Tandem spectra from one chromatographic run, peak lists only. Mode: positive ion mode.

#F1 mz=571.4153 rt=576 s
137.0607 : 7, 145.0495 : 7, 168.0617 : 8, 185.1546 : 8, 197.1166 : 10, 201.1280 : 7, 215.1795 : 8, 221.1517 : 7, 222.0573 : 9, 241.0693 : 7, 280.8407 : 8, 282.9601 : 7, 284.2980 : 10, 291.1035 : 7, 294.2016 : 6, 311.2868 : 6, 346.6816 : 10, 361.1313 : 8, 371.2920 : 7, 397.2929 : 8, 403.2075 : 8, 416.2315 : 6, 459.2552 : 7, 504.4623 : 8, 568.5533 : 7, 569.2630 : 7, 569.3816 : 9, 571.4193 : 100

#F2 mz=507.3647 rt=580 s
95.0872 : 16, 107.0800 : 11, 149.1335 : 15, 152.1517 : 11, 156.1078 : 13, 191.1038 : 11, 191.1725 : 14, 195.1000 : 44, 233.8182 : 11, 238.1146 : 11, 239.2403 : 19, 251.1227 : 35, 254.2443 : 12, 256.2229 : 10, 265.1453 : 15, 271.2690 : 10, 279.1540 : 11, 293.0773 : 12, 293.1420 : 12, 295.1501 : 10, 313.2753 : 29, 314.2694 : 14, 349.1620 : 12, 403.3223 : 11, 417.2439 : 11, 504.2701 : 11, 505.5359 : 11, 507.3684 : 100

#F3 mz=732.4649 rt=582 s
82.0758 : 16, 83.8703 : 12, 117.0936 : 15, 123.1104 : 11, 146.1097 : 16, 179.1423 : 12, 182.1133 : 13, 184.0742 : 86, 203.1138 : 12, 260.1664 : 16, 263.2069 : 12, 271.1317 : 15, 289.1634 : 13, 306.1679 : 13, 308.1696 : 12, 324.1831 : 22, 385.1553 : 13, 416.2275 : 12, 561.3887 : 17, 564.5016 : 13, 591.5314 : 20, 592.5374 : 21, 608.8691 : 15, 663.5304 : 13, 671.4964 : 18, 672.4340 : 25, 730.5347 : 22, 732.4642 : 100

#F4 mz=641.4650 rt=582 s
189.1523 : 14, 207.0977 : 13, 215.0979 : 14, 223.1666 : 13, 233.1131 : 14, 246.1385 : 15, 260.1295 : 19, 262.1488 : 14, 265.2685 : 14, 278.1372 : 18, 280.1543 : 100, 281.1566 : 23, 289.1902 : 18, 296.1559 : 14, 298.1635 : 48, 299.1597 : 14, 340.1722 : 14, 432.2445 : 16, 469.2979 : 24, 474.2734 : 20, 477.3197 : 72, 478.3219 : 47, 511.2539 : 15, 560.2494 : 13, 584.3904 : 14, 586.4189 : 14, 590.3767 : 14, 639.4355 : 14

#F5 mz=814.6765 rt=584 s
96.0941 : 5, 112.8751 : 6, 117.1064 : 6, 131.0719 : 6, 149.8190 : 6, 163.1170 : 6, 165.1596 : 5, 184.0728 : 100, 185.0728 : 16, 264.1235 : 6, 264.2699 : 11, 314.1659 : 10, 356.1843 : 7, 370.3694 : 7, 377.3109 : 5, 392.2115 : 10, 393.2142 : 7, 446.2595 : 6, 477.3072 : 5, 604.6038 : 10, 605.6046 : 5, 616.5989 : 23, 617.6075 : 10, 634.6138 : 11, 635.6145 : 10, 676.6211 : 5, 794.4575 : 5, 796.6602 : 5

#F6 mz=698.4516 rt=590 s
87.0432 : 77, 117.0999 : 22, 118.0937 : 21, 175.1339 : 22, 185.0788 : 22, 185.1139 : 21, 200.1188 : 48, 201.1200 : 21, 203.1261 : 92, 206.1546 : 21, 218.1494 : 22, 230.1395 : 27, 258.1602 : 26, 261.1681 : 23, 308.1520 : 27, 310.1268 : 21, 311.1920 : 30, 403.2585 : 24, 413.2633 : 33, 533.3169 : 36, 534.3286 : 22, 591.3628 : 26, 631.4194 : 24, 641.1701 : 21, 649.4117 : 32, 695.9605 : 22, 696.4761 : 22, 698.4442 : 100

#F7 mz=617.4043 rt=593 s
97.0984 : 49, 157.1182 : 81, 167.1045 : 48, 177.1101 : 98, 181.9551 : 50, 184.8860 : 46, 186.0755 : 41, 187.0884 : 53, 190.9749 : 49, 215.1581 : 58, 243.9479 : 43, 251.1572 : 39, 278.2914 : 49, 298.9192 : 47, 309.1652 : 44, 342.7805 : 56, 396.2161 : 39, 399.3443 : 58, 415.2549 : 41, 434.0113 : 44, 442.3755 : 46, 472.3953 : 53, 475.3466 : 42, 540.0183 : 54, 597.4210 : 45, 599.2153 : 41, 614.4557 : 43, 615.4388 : 100

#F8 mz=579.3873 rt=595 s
184.8898 : 12, 193.0860 : 15, 197.0722 : 12, 203.0640 : 12, 229.1156 : 15, 237.1008 : 12, 242.2831 : 20, 253.8138 : 13, 262.9911 : 15, 269.2498 : 12, 289.1298 : 12, 296.2650 : 16, 296.3232 : 13, 309.3366 : 12, 310.3233 : 15, 324.1740 : 16, 355.2025 : 13, 377.3113 : 14, 409.2009 : 12, 413.2685 : 12, 465.2489 : 12, 465.3276 : 14, 466.2632 : 19, 467.2679 : 16, 468.2636 : 24, 577.2072 : 17, 577.3777 : 21, 579.3856 : 100

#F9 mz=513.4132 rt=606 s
88.0763 : 4, 102.0904 : 4, 109.0972 : 3, 128.0153 : 3, 135.1151 : 3, 195.1068 : 5, 201.1281 : 4, 224.1031 : 3, 228.2347 : 3, 255.0058 : 3, 256.2655 : 10, 270.2749 : 3, 283.2638 : 5, 285.2588 : 3, 307.7929 : 3, 311.2964 : 6, 318.7972 : 3, 337.1615 : 4, 353.2343 : 3, 360.2857 : 4, 377.3073 : 3, 382.8143 : 3, 387.2494 : 3, 402.2296 : 3, 408.3366 : 4, 444.7954 : 3, 452.2218 : 4, 513.4131 : 100

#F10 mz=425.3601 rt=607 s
97.0631 : 3, 117.9232 : 4, 124.1226 : 4, 153.0579 : 5, 179.0705 : 5, 191.8879 : 2, 196.1076 : 2, 200.1678 : 3, 212.2386 : 3, 234.0403 : 4, 268.9887 : 4, 270.2258 : 4, 281.1439 : 4, 287.1016 : 3, 308.3267 : 3, 327.2268 : 4, 335.3169 : 4, 350.1436 : 3, 372.0471 : 3, 383.3472 : 2, 386.1820 : 3, 397.0512 : 4, 408.3284 : 3, 408.7181 : 2, 415.4532 : 3, 422.3700 : 4, 423.3102 : 2, 425.3607 : 100

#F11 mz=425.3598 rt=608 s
84.0414 : 3, 109.1001 : 3, 112.8771 : 2, 137.1257 : 2, 145.0972 : 3, 174.1328 : 3, 183.1015 : 1, 198.1839 : 3, 199.0889 : 4, 243.1191 : 4, 243.8542 : 3, 256.0031 : 2, 273.9438 : 3, 291.1506 : 3, 291.1879 : 2, 295.1601 : 3, 323.3005 : 3, 343.1664 : 2, 368.0541 : 2, 368.3860 : 2, 369.1266 : 3, 371.1727 : 3, 389.2032 : 2, 404.2567 : 2, 410.8221 : 2, 421.0426 : 2, 423.2114 : 2, 425.3601 : 100

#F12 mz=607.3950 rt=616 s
89.0620 : 13, 98.9799 : 9, 111.1204 : 10, 121.0652 : 11, 142.1170 : 11, 153.0945 : 10, 164.0320 : 9, 179.0648 : 9, 181.0869 : 11, 197.0772 : 10, 200.8598 : 10, 225.0775 : 11, 251.1975 : 11, 263.1128 : 10, 308.1760 : 10, 346.2369 : 10, 351.2597 : 9, 365.1118 : 9, 425.4060 : 9, 433.2417 : 11, 439.2244 : 16, 480.3340 : 10, 493.2718 : 14, 495.2609 : 18, 545.3848 : 10, 551.3130 : 10, 604.3488 : 10, 605.3953 : 100

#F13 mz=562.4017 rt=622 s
107.9664 : 5, 151.0771 : 4, 184.8976 : 5, 229.0822 : 9, 255.1326 : 5, 280.1847 : 5, 281.2928 : 27, 281.9210 : 6, 282.2804 : 90, 283.2829 : 11, 291.0797 : 6, 299.3058 : 22, 309.3259 : 27, 310.3099 : 100, 310.3594 : 5, 311.3119 : 10, 317.0087 : 5, 327.3340 : 25, 363.1728 : 34, 364.1697 : 8, 364.2001 : 6, 419.2322 : 5, 475.2915 : 5, 485.3231 : 7, 559.4028 : 15, 559.5147 : 25, 560.3895 : 10, 560.5195 : 9

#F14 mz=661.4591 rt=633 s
81.0700 : 26, 83.0834 : 21, 90.9780 : 18, 133.0863 : 19, 172.0686 : 24, 206.9165 : 22, 209.1903 : 20, 229.9425 : 23, 244.8447 : 16, 264.2654 : 40, 309.2368 : 18, 379.1494 : 17, 392.8103 : 17, 394.4195 : 18, 404.3951 : 18, 405.2271 : 55, 406.2201 : 18, 437.3532 : 19, 489.3416 : 17, 495.2501 : 24, 498.9874 : 18, 523.4678 : 67, 529.2377 : 19, 547.3351 : 19, 591.5093 : 17, 659.3547 : 17, 659.4113 : 16, 661.4643 : 100

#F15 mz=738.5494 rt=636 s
81.0686 : 5, 82.9552 : 5, 117.0935 : 5, 158.9622 : 5, 164.0068 : 3, 184.0750 : 5, 201.1646 : 4, 258.1581 : 4, 289.2072 : 4, 328.2812 : 4, 368.3504 : 4, 383.3120 : 3, 401.0739 : 4, 475.3419 : 4, 478.8720 : 4, 513.3685 : 4, 547.6494 : 4, 562.4235 : 5, 575.0212 : 4, 592.5085 : 3, 649.3913 : 4, 694.7986 : 4, 725.3995 : 4, 735.4476 : 12, 735.4870 : 8, 736.4482 : 7, 736.5464 : 4, 738.5493 : 100

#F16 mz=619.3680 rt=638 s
120.9824 : 13, 167.9356 : 14, 191.1041 : 14, 227.9916 : 15, 235.1609 : 14, 260.2066 : 13, 264.2672 : 21, 282.2739 : 19, 287.1927 : 13, 296.2513 : 17, 331.9582 : 23, 393.9727 : 37, 413.9733 : 21, 415.9701 : 17, 455.9879 : 28, 457.9835 : 19, 475.9943 : 34, 477.9897 : 47, 478.9900 : 13, 485.2492 : 14, 487.4386 : 14, 496.9984 : 13, 528.3951 : 14, 540.0091 : 100, 558.0187 : 46, 559.5172 : 16, 572.4790 : 15, 619.3624 : 70

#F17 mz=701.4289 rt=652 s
74.9076 : 6, 87.0400 : 6, 117.0960 : 6, 125.0010 : 6, 199.1729 : 5, 200.1180 : 7, 203.1512 : 6, 235.1603 : 6, 257.2737 : 6, 264.2676 : 30, 265.2704 : 15, 291.8598 : 5, 358.1410 : 6, 400.2416 : 6, 444.2871 : 5, 444.3374 : 6, 481.4063 : 5, 491.5169 : 5, 520.5189 : 7, 521.5104 : 6, 588.5656 : 6, 594.1054 : 6, 644.3918 : 5, 646.4755 : 5, 670.4188 : 6, 689.6560 : 6, 698.9569 : 5, 701.4293 : 100

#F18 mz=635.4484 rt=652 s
141.0832 : 10, 216.9177 : 8, 236.0116 : 9, 252.2699 : 9, 253.2686 : 9, 261.1848 : 9, 264.2691 : 39, 283.2639 : 10, 292.1825 : 8, 325.3266 : 9, 351.2188 : 8, 352.9420 : 8, 355.3213 : 11, 385.1506 : 9, 409.1796 : 15, 411.2041 : 10, 496.3369 : 9, 504.2426 : 10, 512.2601 : 9, 521.3055 : 16, 523.3271 : 21, 526.3986 : 10, 576.3795 : 9, 603.5133 : 8, 632.4932 : 8, 633.4335 : 45, 633.6159 : 9, 635.4479 : 100

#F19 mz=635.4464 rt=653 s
104.9977 : 12, 107.9639 : 17, 119.0956 : 12, 163.1442 : 13, 262.9509 : 12, 264.2630 : 34, 265.2686 : 13, 282.2787 : 16, 294.1695 : 16, 313.1832 : 22, 323.2279 : 17, 349.2349 : 12, 353.1166 : 12, 365.1868 : 12, 411.2439 : 15, 469.3688 : 13, 514.2538 : 12, 521.3057 : 15, 523.3289 : 13, 524.4059 : 16, 569.4358 : 12, 574.3990 : 13, 577.3679 : 14, 579.3768 : 13, 592.5461 : 13, 632.4288 : 18, 633.4291 : 100, 635.4446 : 98

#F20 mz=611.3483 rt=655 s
87.0456 : 13, 111.1162 : 15, 171.0954 : 10, 197.0298 : 10, 207.9623 : 13, 223.0623 : 12, 263.1975 : 19, 264.2719 : 11, 282.2796 : 15, 283.2629 : 14, 308.0121 : 14, 312.1603 : 10, 313.1803 : 100, 314.1852 : 33, 315.1776 : 11, 316.1877 : 11, 347.3329 : 10, 381.2710 : 11, 415.1204 : 11, 534.3327 : 12, 549.3388 : 11, 553.3909 : 44, 554.3906 : 16, 600.5968 : 12, 608.5886 : 14, 609.2803 : 11, 609.3359 : 13, 609.3981 : 24

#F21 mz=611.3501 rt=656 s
80.9542 : 20, 83.9561 : 11, 108.9127 : 15, 123.1128 : 15, 125.1015 : 13, 149.0625 : 14, 170.1560 : 14, 225.0786 : 11, 235.0485 : 11, 242.9434 : 11, 297.2756 : 12, 309.3230 : 22, 312.1649 : 13, 313.1829 : 100, 313.2794 : 11, 314.1813 : 28, 327.3282 : 11, 337.2899 : 11, 380.2290 : 11, 385.1873 : 11, 389.2596 : 13, 464.8428 : 12, 535.3967 : 11, 553.3917 : 57, 553.9398 : 13, 554.3973 : 14, 555.3888 : 16, 609.3393 : 50

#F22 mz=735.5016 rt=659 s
59.0212 : 10, 184.0771 : 32, 190.8979 : 11, 193.0877 : 27, 204.1332 : 10, 213.1228 : 12, 215.0717 : 9, 231.1389 : 10, 238.9131 : 9, 239.0909 : 11, 240.0913 : 10, 257.1013 : 28, 313.1813 : 10, 340.8435 : 11, 367.2162 : 12, 412.9570 : 12, 426.2314 : 9, 435.2751 : 13, 446.8814 : 9, 492.3424 : 13, 559.4639 : 11, 591.5302 : 12, 611.3242 : 9, 616.5636 : 10, 680.4689 : 9, 731.5016 : 10, 733.5335 : 9, 735.4996 : 100

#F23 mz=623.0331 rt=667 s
87.0456 : 16, 117.0913 : 11, 144.1888 : 12, 157.8112 : 12, 181.9494 : 10, 247.9379 : 12, 248.9765 : 10, 264.2645 : 14, 287.9631 : 11, 329.3118 : 12, 352.9349 : 12, 354.9445 : 12, 359.0201 : 11, 393.9693 : 25, 396.0018 : 11, 439.1570 : 10, 455.9826 : 16, 457.9661 : 10, 475.9927 : 38, 476.9886 : 11, 477.9870 : 28, 540.0104 : 94, 558.0167 : 28, 559.5291 : 11, 619.8672 : 12, 620.3652 : 15, 621.4163 : 11, 623.0327 : 100

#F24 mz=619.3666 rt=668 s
184.0713 : 31, 190.9773 : 23, 203.9881 : 27, 219.9293 : 24, 264.2849 : 22, 269.9380 : 32, 271.0300 : 23, 299.7648 : 28, 311.2900 : 23, 321.3840 : 25, 371.9639 : 24, 391.0566 : 25, 393.9687 : 34, 397.2489 : 25, 403.1305 : 25, 413.9752 : 37, 415.0112 : 23, 436.3495 : 24, 455.9915 : 38, 475.9973 : 23, 477.9875 : 51, 510.3547 : 25, 516.0605 : 29, 540.0074 : 97, 541.0231 : 31, 558.0209 : 53, 559.0260 : 24, 619.3655 : 100

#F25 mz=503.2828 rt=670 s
165.1111 : 13, 168.0720 : 13, 179.0066 : 11, 183.0614 : 10, 189.0921 : 18, 218.9195 : 10, 218.9960 : 10, 222.9765 : 9, 225.1100 : 13, 229.1214 : 13, 241.0410 : 10, 244.9859 : 9, 255.2375 : 13, 258.8549 : 14, 275.2652 : 10, 276.1861 : 11, 277.1119 : 9, 302.8949 : 10, 357.2544 : 10, 399.2258 : 20, 413.0094 : 11, 456.2422 : 9, 457.2719 : 37, 458.2829 : 11, 461.3263 : 13, 473.1441 : 12, 501.3741 : 14, 503.2807 : 100

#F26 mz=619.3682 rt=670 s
206.9677 : 17, 209.9655 : 17, 226.9510 : 18, 248.9126 : 17, 264.2676 : 16, 274.9058 : 17, 301.2469 : 18, 331.9530 : 21, 351.9662 : 28, 369.6964 : 18, 385.9086 : 15, 394.9783 : 15, 413.9796 : 19, 446.8309 : 17, 455.9905 : 16, 457.9763 : 22, 475.9987 : 16, 477.9922 : 58, 494.0023 : 23, 523.9260 : 15, 526.4863 : 15, 540.0031 : 63, 540.9983 : 26, 541.0101 : 17, 558.0153 : 21, 573.3613 : 20, 602.9725 : 18, 619.3691 : 100

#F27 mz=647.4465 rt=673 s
89.0603 : 15, 121.0653 : 12, 184.0768 : 13, 190.1350 : 13, 195.1038 : 10, 211.0592 : 37, 213.0764 : 10, 222.1549 : 12, 264.2671 : 78, 282.2865 : 11, 283.2811 : 11, 305.1374 : 10, 344.2207 : 13, 363.2914 : 15, 365.3138 : 12, 423.1956 : 11, 475.2993 : 17, 495.1250 : 13, 538.3339 : 13, 559.5247 : 10, 585.4359 : 11, 587.4468 : 18, 588.4238 : 26, 589.4294 : 11, 589.4586 : 17, 645.0369 : 11, 645.5469 : 12, 647.4439 : 100

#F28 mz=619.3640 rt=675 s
157.1001 : 19, 202.8707 : 18, 216.9205 : 19, 248.9788 : 20, 250.9108 : 17, 262.2508 : 34, 266.9282 : 17, 284.8128 : 20, 290.9435 : 18, 324.9286 : 19, 331.9577 : 19, 332.1783 : 20, 332.9287 : 17, 351.9586 : 17, 393.9699 : 43, 394.9666 : 17, 415.9691 : 60, 449.0176 : 17, 476.0026 : 18, 476.9849 : 18, 477.9893 : 19, 540.0096 : 100, 561.0105 : 17, 598.4886 : 20, 616.4981 : 19, 617.3809 : 17, 617.5759 : 23, 619.3598 : 92

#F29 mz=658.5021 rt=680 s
127.9004 : 12, 165.1645 : 12, 179.0702 : 13, 181.9387 : 13, 208.8835 : 11, 211.0930 : 12, 225.0746 : 26, 229.1452 : 11, 230.1182 : 13, 233.2165 : 13, 267.0876 : 12, 283.2675 : 13, 322.2505 : 12, 343.1259 : 11, 372.2498 : 11, 432.2280 : 36, 435.2496 : 12, 529.4547 : 13, 531.1439 : 13, 544.3633 : 19, 546.3747 : 31, 547.3848 : 13, 549.3428 : 20, 613.2220 : 13, 640.1884 : 12, 656.4854 : 100, 656.6040 : 24, 658.5005 : 79

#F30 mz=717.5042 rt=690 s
98.0683 : 13, 102.0893 : 11, 114.0905 : 22, 127.0743 : 12, 137.1304 : 11, 140.9039 : 14, 149.0606 : 13, 156.1051 : 12, 200.1196 : 13, 202.1059 : 68, 250.1458 : 32, 264.2751 : 12, 276.1222 : 21, 282.2712 : 11, 289.1021 : 12, 392.2070 : 43, 397.2131 : 11, 433.2309 : 15, 434.2392 : 22, 451.2444 : 52, 561.2229 : 11, 657.4752 : 11, 661.3591 : 17, 671.3905 : 13, 680.4626 : 14, 684.1441 : 12, 715.5220 : 13, 717.5010 : 100

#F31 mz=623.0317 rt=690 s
101.0595 : 27, 145.0110 : 25, 151.1136 : 24, 204.9801 : 23, 216.9207 : 32, 217.1257 : 24, 226.9758 : 25, 264.2687 : 24, 353.9572 : 28, 415.9836 : 26, 416.0322 : 24, 455.9917 : 27, 458.7332 : 22, 475.9910 : 25, 477.9881 : 69, 495.2638 : 31, 496.2701 : 30, 540.0057 : 100, 541.0160 : 37, 551.3299 : 58, 558.0166 : 52, 562.3490 : 22, 607.4003 : 27, 620.3649 : 28, 621.3713 : 24, 621.4221 : 23, 621.4615 : 24, 623.0341 : 63

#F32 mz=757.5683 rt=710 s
127.0743 : 11, 130.1516 : 11, 168.0511 : 11, 177.1203 : 10, 184.0793 : 12, 200.1280 : 10, 214.7595 : 10, 215.1704 : 13, 285.0272 : 10, 285.2481 : 10, 299.0661 : 10, 300.0585 : 16, 301.0791 : 10, 359.0189 : 10, 359.0521 : 10, 415.0419 : 20, 419.2619 : 9, 429.0924 : 13, 504.1222 : 9, 515.3759 : 14, 573.3579 : 9, 645.4395 : 12, 646.4500 : 16, 647.4390 : 15, 754.4621 : 10, 755.6548 : 13, 755.6946 : 12, 757.5720 : 100

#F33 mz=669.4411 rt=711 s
87.0456 : 24, 89.0658 : 22, 106.9627 : 18, 112.0759 : 19, 129.0969 : 18, 131.0353 : 24, 215.1704 : 21, 249.1475 : 21, 255.1990 : 15, 283.2707 : 16, 296.1411 : 15, 313.2957 : 21, 356.3451 : 17, 385.2249 : 16, 398.8828 : 18, 400.1821 : 15, 402.0453 : 21, 428.3058 : 15, 455.9783 : 18, 461.3084 : 24, 546.4955 : 18, 559.5381 : 20, 586.4357 : 24, 608.5394 : 16, 625.3915 : 17, 649.4664 : 20, 666.5601 : 16, 669.4406 : 100

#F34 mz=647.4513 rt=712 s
117.0978 : 13, 158.9622 : 13, 165.0625 : 11, 237.0974 : 13, 254.9739 : 12, 265.2697 : 13, 274.9222 : 15, 284.2690 : 14, 367.0218 : 11, 440.3287 : 11, 479.1983 : 17, 498.2839 : 11, 515.3928 : 11, 535.3306 : 41, 537.3409 : 16, 576.4979 : 40, 578.5015 : 24, 592.3998 : 23, 593.3895 : 11, 593.4234 : 23, 608.4230 : 69, 609.4208 : 100, 610.0860 : 11, 610.4327 : 12, 632.9767 : 11, 645.3146 : 12, 645.3954 : 12, 645.5854 : 16

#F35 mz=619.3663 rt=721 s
158.9649 : 27, 233.1958 : 27, 247.9385 : 35, 262.2630 : 25, 264.2693 : 27, 289.7521 : 27, 290.9512 : 29, 309.3226 : 26, 330.9451 : 26, 336.9391 : 32, 356.9580 : 25, 373.9594 : 25, 393.9696 : 43, 395.9631 : 45, 396.9605 : 31, 411.9844 : 33, 413.3412 : 40, 415.9795 : 38, 418.2460 : 31, 455.9903 : 75, 477.9855 : 50, 500.4480 : 26, 520.0070 : 28, 540.0156 : 65, 558.0115 : 49, 574.3703 : 35, 578.4592 : 30, 619.3668 : 100

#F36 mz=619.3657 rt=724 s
100.1103 : 21, 105.9861 : 23, 149.1356 : 18, 223.1689 : 22, 247.9030 : 20, 269.2455 : 24, 308.9998 : 18, 310.1295 : 20, 321.2017 : 19, 377.2133 : 23, 385.9621 : 27, 393.9723 : 25, 394.3334 : 19, 414.9983 : 23, 415.0550 : 22, 463.7747 : 19, 477.9851 : 41, 499.9214 : 18, 535.3065 : 19, 540.0063 : 60, 547.4944 : 21, 559.0156 : 19, 560.0323 : 20, 573.3558 : 26, 602.0242 : 18, 616.5829 : 21, 617.4228 : 23, 619.3698 : 100

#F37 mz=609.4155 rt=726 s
64.0079 : 14, 100.0787 : 12, 124.1114 : 17, 162.9975 : 12, 187.9074 : 10, 191.0323 : 12, 218.9241 : 15, 239.1248 : 12, 242.8403 : 15, 243.9413 : 14, 283.2541 : 12, 284.2788 : 10, 311.2970 : 11, 313.0110 : 11, 313.9718 : 10, 369.2146 : 13, 432.3887 : 11, 479.2708 : 14, 480.2690 : 14, 481.3937 : 11, 497.0063 : 11, 512.3956 : 10, 523.4023 : 12, 575.9363 : 11, 605.6891 : 11, 606.3399 : 12, 607.3438 : 11, 609.4192 : 100

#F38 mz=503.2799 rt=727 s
49.8966 : 9, 90.9837 : 16, 107.9638 : 18, 142.9947 : 11, 185.8874 : 12, 190.0573 : 12, 191.0287 : 13, 191.0589 : 14, 236.9891 : 15, 238.2455 : 14, 266.8430 : 9, 271.2448 : 11, 346.9612 : 11, 353.2360 : 14, 399.2451 : 12, 405.1109 : 11, 411.2760 : 9, 418.3613 : 11, 438.1933 : 10, 449.6695 : 12, 457.2819 : 26, 459.2553 : 12, 500.2714 : 9, 500.4448 : 13, 501.3470 : 27, 501.3578 : 27, 501.3969 : 12, 503.2824 : 100

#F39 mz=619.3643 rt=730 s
80.9484 : 21, 87.0472 : 36, 137.1044 : 22, 156.1346 : 24, 158.9675 : 27, 222.9756 : 26, 243.9312 : 25, 251.0930 : 25, 252.8001 : 29, 261.2229 : 22, 307.1397 : 26, 338.2559 : 33, 373.9613 : 23, 386.9778 : 22, 433.9720 : 22, 459.2857 : 23, 475.9911 : 39, 477.9969 : 45, 515.3096 : 23, 540.0037 : 100, 540.0907 : 26, 551.0953 : 23, 558.0177 : 22, 561.0096 : 22, 574.3518 : 28, 616.5773 : 25, 617.5921 : 27, 619.3665 : 88

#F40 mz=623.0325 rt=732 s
90.9804 : 32, 123.9964 : 21, 158.9622 : 23, 182.9834 : 20, 203.1317 : 19, 233.0771 : 29, 267.9430 : 24, 289.9563 : 27, 351.2193 : 24, 354.9360 : 21, 371.1502 : 23, 393.9726 : 29, 415.9844 : 22, 437.2120 : 20, 447.1586 : 23, 466.8935 : 20, 475.9995 : 39, 477.9920 : 62, 479.0286 : 23, 489.9896 : 19, 540.0080 : 62, 558.0219 : 38, 615.2377 : 21, 619.3748 : 28, 620.3746 : 30, 620.4266 : 24, 621.4138 : 39, 623.0346 : 100

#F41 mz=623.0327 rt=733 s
115.0717 : 21, 135.0042 : 25, 191.9534 : 23, 229.1214 : 27, 247.9946 : 29, 266.9808 : 28, 267.9366 : 20, 280.9807 : 20, 297.0248 : 20, 310.9993 : 20, 340.3482 : 24, 353.8061 : 20, 391.9854 : 28, 393.9653 : 36, 413.9735 : 19, 424.2065 : 25, 475.9894 : 56, 477.9919 : 36, 540.0051 : 94, 540.1253 : 21, 540.7954 : 28, 541.0050 : 23, 558.0114 : 24, 558.0673 : 19, 619.0752 : 22, 619.3594 : 37, 620.3663 : 51, 623.0305 : 100

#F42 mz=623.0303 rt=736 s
82.9443 : 21, 164.9832 : 30, 182.9779 : 20, 186.9576 : 21, 196.8736 : 19, 270.1927 : 21, 322.3505 : 18, 328.9944 : 25, 329.0990 : 20, 331.9497 : 18, 352.9349 : 19, 353.8467 : 26, 401.4080 : 20, 413.9779 : 34, 450.3798 : 18, 455.9685 : 21, 457.9843 : 17, 463.3090 : 20, 492.0507 : 18, 540.0072 : 54, 541.0054 : 19, 558.0073 : 48, 575.3782 : 20, 619.3666 : 48, 620.3727 : 78, 620.4357 : 19, 621.3666 : 42, 623.0328 : 100

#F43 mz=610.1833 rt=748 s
87.0455 : 17, 147.0651 : 12, 149.0448 : 16, 167.0562 : 11, 194.0747 : 10, 221.0848 : 38, 225.0455 : 14, 239.0939 : 36, 241.0940 : 13, 266.0273 : 12, 266.9986 : 19, 281.0504 : 18, 282.0460 : 15, 285.0100 : 42, 286.0106 : 14, 299.0617 : 57, 300.0607 : 11, 301.0569 : 24, 328.9616 : 10, 344.9811 : 17, 355.0713 : 100, 356.0687 : 55, 357.0662 : 16, 358.0668 : 17, 400.9881 : 10, 415.0440 : 12, 416.0379 : 11, 418.9978 : 25

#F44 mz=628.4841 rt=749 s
106.9647 : 9, 116.0673 : 13, 136.9650 : 10, 139.0388 : 12, 169.1920 : 13, 175.1363 : 10, 196.8651 : 11, 227.2081 : 15, 245.0818 : 12, 258.1608 : 12, 299.0662 : 16, 370.3304 : 9, 384.3707 : 11, 398.8151 : 14, 421.2178 : 10, 429.1329 : 9, 437.2132 : 13, 491.2392 : 11, 510.9966 : 14, 525.2407 : 11, 560.4992 : 100, 560.5602 : 18, 561.3167 : 12, 561.5098 : 51, 562.5051 : 22, 569.4136 : 13, 625.3585 : 11, 626.9183 : 13

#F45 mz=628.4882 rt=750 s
94.0569 : 5, 118.0593 : 7, 135.0458 : 8, 158.9648 : 8, 169.1950 : 4, 190.8925 : 5, 243.9386 : 7, 265.1812 : 5, 311.2940 : 6, 313.1979 : 7, 316.7188 : 5, 316.9806 : 6, 436.2173 : 4, 439.8036 : 6, 494.9662 : 5, 503.3782 : 4, 560.4425 : 4, 560.5026 : 100, 561.4313 : 5, 561.5024 : 24, 562.0314 : 5, 562.5104 : 18, 563.5104 : 4, 565.2767 : 7, 585.0372 : 5, 625.3140 : 4, 626.3840 : 4, 626.5020 : 6

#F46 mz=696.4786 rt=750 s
87.0427 : 15, 103.9295 : 12, 189.0458 : 10, 208.9126 : 10, 213.0098 : 13, 215.1243 : 11, 282.3520 : 10, 329.1644 : 15, 394.4730 : 12, 403.1990 : 11, 408.8992 : 10, 481.3334 : 18, 525.3058 : 12, 541.3782 : 11, 554.3226 : 11, 558.3456 : 17, 558.5898 : 11, 559.4500 : 14, 559.5770 : 13, 560.5031 : 100, 561.5060 : 55, 561.6479 : 10, 562.5059 : 27, 563.5228 : 17, 624.0067 : 10, 638.9579 : 14, 677.1130 : 11, 692.4988 : 12

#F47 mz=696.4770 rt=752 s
87.0439 : 11, 131.0743 : 11, 162.9953 : 8, 200.1144 : 17, 214.1370 : 12, 265.1327 : 10, 304.2598 : 10, 310.6805 : 8, 311.2987 : 17, 312.3015 : 9, 363.1137 : 9, 388.3652 : 10, 389.2158 : 8, 425.0013 : 11, 441.1847 : 9, 446.9951 : 10, 451.8457 : 8, 462.2066 : 8, 533.0755 : 10, 540.5877 : 9, 542.4844 : 8, 560.5008 : 100, 560.6201 : 11, 561.5046 : 77, 564.1808 : 11, 581.2689 : 8, 592.3639 : 10, 593.3610 : 9

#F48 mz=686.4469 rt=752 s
145.0257 : 9, 149.0633 : 9, 195.0985 : 12, 197.0805 : 12, 236.2260 : 8, 242.0607 : 11, 281.2441 : 8, 283.2613 : 10, 365.1242 : 9, 429.0929 : 11, 476.0230 : 13, 481.2593 : 9, 534.3338 : 9, 545.4517 : 8, 560.5012 : 100, 561.4989 : 38, 577.3591 : 16, 579.4061 : 13, 589.4597 : 10, 599.1034 : 9, 617.1826 : 11, 620.3572 : 9, 621.3925 : 9, 623.6939 : 9, 625.4725 : 9, 666.5811 : 9, 683.5441 : 9, 686.4548 : 12

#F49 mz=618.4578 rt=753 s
80.9448 : 14, 80.9573 : 19, 107.0838 : 18, 117.0566 : 13, 132.9810 : 17, 133.0842 : 17, 226.2769 : 16, 242.0937 : 17, 308.9297 : 15, 311.2927 : 16, 405.3637 : 14, 413.9741 : 14, 421.9804 : 14, 425.3930 : 15, 455.9815 : 13, 457.9832 : 15, 475.9818 : 15, 497.6878 : 16, 500.1077 : 16, 503.3181 : 13, 540.0118 : 26, 541.0060 : 21, 541.7600 : 14, 560.5023 : 100, 561.5024 : 40, 562.5073 : 37, 615.4378 : 23, 615.5814 : 26

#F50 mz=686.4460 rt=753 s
97.0608 : 10, 133.0934 : 11, 151.0742 : 11, 164.0114 : 8, 169.0470 : 13, 191.1280 : 12, 195.1032 : 14, 200.1248 : 11, 227.1898 : 13, 242.2824 : 15, 293.1649 : 13, 316.1481 : 10, 398.9256 : 9, 433.2188 : 9, 463.2608 : 9, 491.3530 : 9, 495.2339 : 9, 519.2025 : 12, 541.4963 : 15, 560.4988 : 100, 561.5032 : 28, 562.4993 : 13, 564.5703 : 10, 603.3951 : 8, 604.1474 : 9, 620.3744 : 10, 636.4402 : 11, 676.7016 : 16

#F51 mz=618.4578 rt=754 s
80.9467 : 17, 111.1224 : 18, 125.9896 : 14, 175.0178 : 12, 175.1467 : 14, 207.9505 : 16, 247.9344 : 15, 283.2637 : 13, 326.3347 : 15, 331.9536 : 12, 351.9677 : 15, 393.9613 : 23, 413.9825 : 23, 477.9922 : 30, 489.4649 : 14, 492.3101 : 12, 527.3929 : 15, 532.3074 : 17, 540.0099 : 28, 560.4990 : 100, 560.5866 : 15, 561.5043 : 58, 562.5142 : 25, 600.4597 : 16, 615.4680 : 15, 616.2622 : 13, 616.4646 : 15, 616.5734 : 12

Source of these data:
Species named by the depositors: Homo sapiens
Instrument: maXis
Preparation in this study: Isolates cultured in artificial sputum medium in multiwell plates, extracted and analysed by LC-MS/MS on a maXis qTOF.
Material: culture
Medium: artificial sputum medium
Project: CF Strains ASM Media
